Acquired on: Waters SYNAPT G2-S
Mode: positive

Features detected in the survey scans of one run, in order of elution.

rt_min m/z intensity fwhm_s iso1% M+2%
0.51 240.8844 5.1e2 23 - -
0.71 185.9598 2.8e3 17 - -
0.77 116.0706 2.6e3 17 - -
0.85 127.0393 4.5e2 45 - -
0.91 291.0679 3.0e3 28 - -
0.91 459.0657 2.3e3 12 - -
0.91 211.0696 1.4e3 20 - -
0.91 121.0648 8.5e2 15 - -
0.91 119.0351 6.6e2 15 - -
0.91 267.1336 4.3e2 65 - -
0.99 432.0095 2.8e3 24 - -
0.99 258.9801 2.7e3 12 - -
0.99 131.9298 2.5e3 15 - -
0.99 132.9873 2.4e3 20 - -
0.99 146.0270 2.2e3 20 - -
0.99 154.9682 1.8e3 20 - -
0.99 135.0029 1.6e3 25 - -
0.99 133.9282 1.3e3 15 - -
0.99 233.0261 6.5e2 20 - -
1.05 173.0124 3.3e3 17 - -
1.05 219.0178 3.3e3 17 - -
1.05 165.0553 3.3e3 24 - -
1.05 393.9820 3.2e3 17 - -
1.05 278.5726 2.2e3 17 - -
1.05 136.9312 2.2e3 56 - -
1.05 110.0351 2.2e3 17 - -
1.05 193.9302 1.4e3 56 - -
1.05 173.9610 1.4e3 20 - -
1.05 223.9381 1.4e3 17 - -
1.05 276.5637 1.3e3 20 - -
1.05 233.9819 1.3e3 20 - -
1.05 112.9561 1.2e3 60 - -
1.05 130.9666 1.2e3 37 - -
1.05 100.0214 1.1e3 15 - -
1.05 242.9828 9.5e2 15 - -
1.05 145.9662 9.1e2 24 - -
1.05 382.0181 8.5e2 17 - -
1.05 415.9646 7.2e2 20 - -
1.05 101.9766 6.8e2 15 - -
1.05 215.9716 6.7e2 41 - -
1.05 189.0074 6.0e2 20 - -
1.05 245.9460 5.4e2 17 - -
1.05 155.9739 5.4e2 35 - -
1.05 199.9605 5.2e2 20 - -
1.05 194.9375 4.9e2 28 - -
1.05 129.9714 4.8e2 20 - -
1.05 157.9659 4.3e2 32 - -
1.11 334.0425 3.3e3 20 - -
1.11 177.0333 2.9e3 15 - -
1.11 335.0420 2.9e3 15 - -
1.11 238.0514 2.7e3 20 - -
1.11 362.0090 2.6e3 15 - -
1.11 245.0592 2.4e3 15 - -
1.11 299.5682 2.2e3 15 - -
1.11 421.0841 2.2e3 20 - -
1.11 261.0542 2.1e3 20 - -
1.11 209.0050 1.9e3 20 - -
1.11 261.5352 1.8e3 15 - -
1.11 211.0200 1.8e3 15 - -
1.11 298.0765 1.7e3 20 - -
1.11 224.0535 1.7e3 20 - -
1.11 306.0753 1.6e3 20 - -
1.11 233.0592 1.6e3 15 - -
1.11 199.0716 1.3e3 12 - -
1.11 265.0301 1.2e3 15 - -
1.11 174.9918 1.2e3 24 - -
1.11 162.0219 1.0e3 12 - -
1.11 102.0550 1.0e3 20 - -
1.11 145.0614 9.1e2 24 - -
1.11 317.0499 8.1e2 20 - -
1.11 340.0635 7.9e2 28 - -
1.11 204.0629 6.0e2 17 - -
1.11 124.9915 5.8e2 48 - -
1.11 185.0387 5.3e2 40 - -
1.11 161.0952 4.6e2 28 - -
1.11 110.0113 4.0e2 43 - -
1.11 140.9871 3.7e2 28 - -
1.19 123.0557 1.5e3 17 - -
1.19 204.0442 1.4e3 12 - -
1.19 170.0655 1.0e3 20 - -
1.19 317.0127 4.6e2 25 - -
1.19 195.9305 4.5e2 53 - -
1.19 127.9794 3.1e2 48 - -
1.19 210.9320 3.0e2 35 - -
1.19 130.0082 2.9e2 25 - -
1.24 267.9328 8.2e2 16 - -
1.24 231.0840 7.4e2 25 - -
1.24 353.0158 6.4e2 24 - -
1.24 247.0134 5.7e2 28 - -
1.24 349.0066 5.4e2 17 - -
1.32 184.9796 2.6e3 16 - -
1.32 132.1022 1.6e3 16 - -
1.32 138.9702 1.4e3 20 - -
1.32 337.0432 1.3e3 16 - -
1.32 381.0788 1.0e3 65 - -
1.32 217.0009 7.9e2 21 - -
1.32 185.9622 4.7e2 23 - -
1.32 167.9745 4.5e2 24 - -
1.32 428.0348 3.7e2 40 - -
1.32 124.9547 3.3e2 32 - -
1.32 127.9556 3.0e2 20 - -
1.32 143.9512 2.5e2 23 - -
1.32 450.0172 2.4e2 25 - -
1.38 143.0013 8.8e2 23 - -
1.46 175.0478 7.8e2 15 - -
1.46 136.0399 7.7e2 20 - -
1.46 134.9422 4.0e2 28 - -
1.46 113.9402 3.2e2 48 - -
1.46 251.0653 3.2e2 37 - -
1.46 140.9618 3.0e2 25 - -
1.46 451.0937 2.9e2 16 - -
1.46 158.9978 2.8e2 16 - -
1.46 247.8828 2.8e2 32 - -
1.46 265.0216 2.8e2 25 - -
1.46 220.9355 2.5e2 28 - -
1.46 360.9772 2.0e2 28 - -
1.52 159.0283 1.9e3 16 - -
1.52 371.6049 1.4e3 20 62 -
1.52 153.0657 1.1e3 16 - -
1.52 306.0813 8.8e2 12 - -
1.52 209.9279 8.6e2 36 - -
1.52 135.0299 4.9e2 25 - -
1.52 218.1085 4.1e2 48 - -
1.52 193.1316 3.6e2 41 - -
1.52 140.9941 3.4e2 41 - -
1.52 223.9065 3.1e2 23 - -
1.52 192.9302 2.6e2 25 - -
1.52 177.1273 1.5e2 20 - -
1.57 243.1342 1.5e3 15 - -
1.57 362.0453 7.6e2 23 - -
1.57 159.0663 7.6e2 20 - -
1.57 116.9754 6.3e2 40 - -
1.57 227.8833 5.1e2 23 - -
1.57 209.9382 4.4e2 33 - -
1.57 286.9218 3.4e2 25 - -
1.57 150.9142 3.0e2 20 - -
1.57 149.9068 2.5e2 33 - -
1.65 354.0788 4.7e2 45 - -
1.65 119.0353 4.7e2 28 - -
1.65 172.9767 3.3e2 45 - -
1.65 216.9399 2.1e2 36 - -
1.65 105.9626 1.9e2 23 - -
1.71 191.9409 1.4e3 40 - -
1.71 149.0199 1.0e3 25 - -
1.71 192.9486 8.3e2 52 - -
1.71 137.9644 3.8e2 53 - -
1.71 213.9216 3.5e2 20 - -
1.71 144.9917 3.5e2 36 - -
1.79 173.0926 1.4e3 17 - -
1.79 151.9224 1.1e3 36 - -
1.79 181.9331 9.2e2 45 - -
1.79 179.9175 4.8e2 48 - -
1.79 210.1121 3.7e2 16 - -
1.79 290.8592 3.7e2 20 - -
1.85 194.1177 1.5e3 32 - -
1.85 308.0912 1.4e3 25 - -
1.85 127.0870 1.3e3 20 - -
1.85 179.0495 8.3e2 21 - -
1.85 231.0424 6.9e2 28 - -
1.85 155.0031 6.0e2 20 - -
1.85 269.9109 5.1e2 33 - -
1.99 157.0835 3.0e3 20 - -
1.99 220.1170 2.6e3 15 - -
1.99 201.0733 1.3e3 24 - -
1.99 173.1286 1.3e3 15 - -
1.99 219.0535 7.3e2 20 - -
2.05 187.0935 8.6e2 12 - -
2.13 347.1670 2.8e3 13 - -
2.13 301.0751 7.3e2 89 - -
2.19 116.0706 1.7e3 17 - -
2.19 359.1310 1.6e3 17 - -
2.19 215.0892 8.0e2 17 - -
2.19 144.9820 4.2e2 37 - -
2.27 267.1200 2.6e3 17 - -
2.27 114.0911 2.0e3 17 - -
2.33 759.2605 5.1e2 29 - -
2.41 156.0425 6.9e2 72 - -
2.41 220.1128 5.6e2 77 - -
2.41 119.0881 4.0e2 52 - -
2.47 177.1122 3.0e3 37 - -
2.47 171.0997 1.3e3 17 - -
2.47 221.1374 8.2e2 29 - -
2.47 309.9367 5.1e2 49 - -
2.53 283.1157 1.7e3 12 - -
2.61 151.0762 1.4e3 13 - -
2.61 341.1198 7.1e2 41 - -
2.61 133.0644 2.9e2 93 - -
2.67 143.9811 5.8e2 53 - -
2.67 199.1808 4.3e2 77 - -
2.75 585.2117 6.4e2 17 - -
2.75 381.0778 4.9e2 50 - -
2.75 261.1310 3.2e2 57 - -
2.80 271.1149 1.4e3 17 - -
2.80 574.2202 1.1e3 24 - -
2.88 661.3307 9.6e2 17 - -
2.88 207.0993 6.4e2 65 - -
2.88 124.9555 3.0e2 24 - -
2.88 131.9301 2.9e2 98 - -
2.88 116.0529 2.7e2 25 - -
2.94 251.1256 2.1e3 17 - -
2.94 667.3336 1.4e3 12 - -
2.94 209.1147 9.5e2 20 - -
2.94 158.9615 8.7e2 77 - -
2.94 249.1091 3.2e2 50 - -
2.94 626.0103 2.5e2 23 - -
3.00 303.1776 1.9e3 15 - -
3.00 158.1177 1.5e3 15 - -
3.00 307.1518 7.2e2 28 - -
3.00 101.9642 5.6e2 52 - -
3.00 130.0496 4.2e2 45 - -
3.00 139.0070 3.7e2 37 - -
3.00 110.9756 2.4e2 37 - -
3.08 193.9298 4.9e2 70 - -
3.08 166.9587 4.8e2 129 - -
3.08 236.1674 3.1e2 17 - -
3.14 421.2393 1.7e3 16 - -
3.14 317.1563 7.4e2 16 - -
3.22 223.0937 3.3e3 28 - -
3.22 647.8341 9.7e2 16 - -
3.22 140.9947 4.9e2 101 - -
3.22 205.0835 4.6e2 40 - -
3.22 682.6715 3.4e2 33 - -
3.22 127.0400 3.3e2 48 - -
3.22 105.0707 3.1e2 36 - -
3.22 776.7963 3.0e2 36 - -
3.22 279.1200 2.5e2 23 - -
3.28 781.1940 1.9e3 15 - -
3.28 347.2035 1.9e3 20 29 -
3.28 781.3946 1.0e3 20 - -
3.28 179.9179 3.4e2 52 - -
3.35 650.6602 2.6e3 15 - -
3.35 650.4927 1.8e3 20 - -
3.35 116.9743 6.8e2 110 - -
3.35 159.9574 5.0e2 40 - -
3.35 288.9222 3.9e2 81 - -
3.35 242.8836 3.1e2 132 - -
3.41 777.0065 5.8e2 49 - -
3.41 227.1260 4.4e2 32 - -
3.41 365.1078 3.6e2 32 - -
3.41 192.9310 2.9e2 32 - -
3.41 134.9424 2.2e2 40 - -
3.47 250.9002 7.5e2 125 - -
3.47 361.1829 6.7e2 23 - -
3.47 135.0443 5.2e2 20 - -
3.47 126.9591 4.1e2 20 - -
3.47 124.9553 3.5e2 25 - -
3.55 130.0652 3.1e3 20 - -
3.55 118.0656 1.2e3 16 - -
3.55 215.9782 6.4e2 25 - -
3.55 214.9170 6.1e2 113 - -
3.55 138.9639 6.0e2 106 - -
3.55 116.9624 3.8e2 53 - -
3.55 142.9863 3.5e2 73 - -
3.55 237.9354 3.0e2 76 - -
3.55 358.9796 2.9e2 73 - -
3.55 150.9148 2.6e2 65 - -
3.61 391.2298 1.7e3 21 23 -
3.61 170.0965 1.2e3 255 - -
3.61 441.1686 9.3e2 23 - -
3.61 381.2227 4.4e2 25 - -
3.61 182.0575 4.2e2 81 - -
3.61 220.9345 2.9e2 85 - -
3.61 317.1199 2.1e2 53 - -
3.69 243.1205 1.3e3 16 - -
3.69 207.9863 2.3e2 36 - -
3.74 784.1867 6.7e2 48 - -
3.74 135.9925 3.8e2 185 - -
3.74 139.1235 2.6e2 32 - -
3.74 311.2550 2.5e2 68 - -
3.74 237.9596 2.4e2 16 - -
3.74 263.9011 2.1e2 48 - -
3.82 225.9118 4.2e2 84 - -
3.82 214.9198 3.8e2 25 - -
3.82 266.9148 3.2e2 16 - -
3.82 221.1154 2.2e2 96 - -
3.88 512.9113 2.9e3 20 59 -
3.88 141.9589 1.8e3 299 - -
3.88 317.1931 6.5e2 16 - -
3.88 768.3616 6.5e2 15 - -
3.88 193.1309 5.3e2 129 - -
3.88 233.1141 4.9e2 36 - -
3.88 405.2084 4.7e2 25 - -
3.88 143.9590 4.3e2 113 - -
3.88 130.0082 3.4e2 28 - -
3.88 291.8657 3.0e2 56 - -
3.88 219.9287 2.4e2 36 - -
3.88 210.9380 2.0e2 32 - -
3.94 230.8903 3.7e2 145 - -
3.94 235.1692 1.9e2 33 - -
4.02 215.8895 6.1e2 109 - -
4.02 187.1262 5.3e2 190 - -
4.02 115.9794 4.0e2 68 - -
4.02 243.8878 3.7e2 20 - -
4.02 273.8568 3.0e2 36 - -
4.02 768.8625 2.9e2 20 - -
4.02 158.0955 2.3e2 20 - -
4.02 185.8852 2.3e2 21 - -
4.08 435.2549 1.3e3 25 - -
4.08 137.9646 5.4e2 113 - -
4.08 188.9379 3.8e2 121 - -
4.08 185.9257 3.0e2 23 - -
4.08 191.9323 2.9e2 56 - -
4.08 178.1233 2.8e2 36 - -
4.08 125.9639 2.4e2 112 - -
4.16 265.1402 5.7e2 52 - -
4.16 242.8903 2.9e2 48 - -
4.16 165.9913 2.4e2 41 - -
4.21 114.9711 7.1e2 144 - -
4.21 223.9074 3.5e2 125 - -
4.21 136.0616 2.9e2 81 - -
4.21 239.9564 2.4e2 40 - -
4.21 101.9398 2.2e2 88 - -
4.29 553.1773 1.9e3 16 - -
4.29 527.1995 1.7e3 12 - -
4.29 283.0784 8.2e2 12 - -
4.29 143.9598 5.5e2 56 - -
4.29 140.9608 3.8e2 104 - -
4.29 227.8846 3.7e2 80 - -
4.29 119.9571 2.9e2 28 - -
4.29 307.8612 2.7e2 20 - -
4.29 250.9558 2.5e2 65 - -
4.29 213.9228 2.5e2 81 - -
4.35 111.9685 8.3e2 250 - -
4.35 449.2349 4.2e2 25 - -
4.35 100.5104 3.8e2 52 - -
4.35 209.9433 3.5e2 23 - -
4.35 160.9645 2.6e2 101 - -
4.41 277.1021 2.8e3 20 - -
4.41 253.1047 1.2e3 28 - -
4.41 289.0572 7.6e2 16 - -
4.41 291.0514 6.4e2 16 - -
4.41 102.9545 6.4e2 154 - -
4.41 197.1172 6.0e2 16 - -
4.41 479.1400 2.9e2 20 - -
4.41 261.1289 2.4e2 36 - -
4.49 475.1451 2.7e3 20 - -
4.49 477.1432 2.1e3 16 - -
4.49 257.1354 1.2e3 20 - -
4.49 118.0656 1.0e3 16 - -
4.49 309.1662 6.6e2 25 - -
4.49 361.2197 6.2e2 33 - -
4.49 149.0235 3.5e2 169 - -
4.49 302.0770 3.3e2 33 - -
4.55 479.2816 6.5e2 32 - -
4.55 116.9764 5.8e2 52 - -
4.55 144.9825 3.2e2 97 - -
4.55 246.8931 3.0e2 64 - -
4.55 207.9848 2.7e2 76 - -
4.55 105.9630 2.5e2 53 - -
4.63 126.9718 1.1e3 133 - -
4.63 755.1210 1.0e3 13 - -
4.63 267.1341 2.5e2 61 - -
4.68 130.0657 1.1e3 25 - -
4.68 335.1825 7.3e2 20 - -
4.68 174.1279 4.0e2 177 - -
4.68 104.0092 3.7e2 56 - -
4.68 217.8848 3.3e2 61 - -
4.68 239.9569 3.1e2 56 - -
4.68 217.8601 2.3e2 76 - -
4.76 144.9921 6.3e2 56 - -
4.76 108.9616 5.5e2 23 - -
4.76 131.9507 4.1e2 129 - -
4.76 113.9406 3.0e2 104 - -
4.76 126.9598 2.9e2 101 - -
4.76 118.9614 2.1e2 25 - -
4.76 249.1113 2.1e2 28 - -
4.76 221.1609 2.0e2 25 - -
4.76 109.9608 1.8e2 51 - -
4.82 245.8942 1.4e3 193 - -
4.82 273.1685 1.1e3 20 - -
4.82 192.9485 8.6e2 121 - -
4.82 172.9770 4.9e2 134 - -
4.82 375.1967 3.2e2 20 - -
4.82 280.0951 3.0e2 84 - -
4.82 105.9541 2.8e2 117 - -
4.88 124.0868 3.4e2 104 - -
4.88 125.9721 3.0e2 61 - -
4.88 240.8849 2.8e2 121 - -
4.88 493.2599 2.6e2 28 - -
4.88 165.9905 2.5e2 64 - -
4.88 122.9649 2.3e2 40 - -
4.88 653.6582 2.2e2 41 - -
4.96 117.9350 7.7e2 186 - -
4.96 214.9176 5.7e2 64 - -
4.96 112.9671 4.9e2 71 - -
4.96 177.1274 4.1e2 35 - -
4.96 116.0532 2.9e2 76 - -
5.01 268.9104 2.6e3 97 14 -
5.01 218.9281 1.2e3 194 - -
5.01 102.0131 1.1e3 235 - -
5.01 220.1124 5.5e2 124 - -
5.01 282.2201 3.5e2 84 - -
5.01 124.9558 3.4e2 60 - -
5.01 220.9335 3.4e2 48 - -
5.01 149.9537 2.6e2 41 - -
5.01 251.9039 1.9e2 23 - -
5.09 229.1413 1.6e3 36 - -
5.09 307.8597 3.1e2 48 - -
5.09 100.5101 3.0e2 48 - -
5.09 195.9297 3.0e2 132 - -
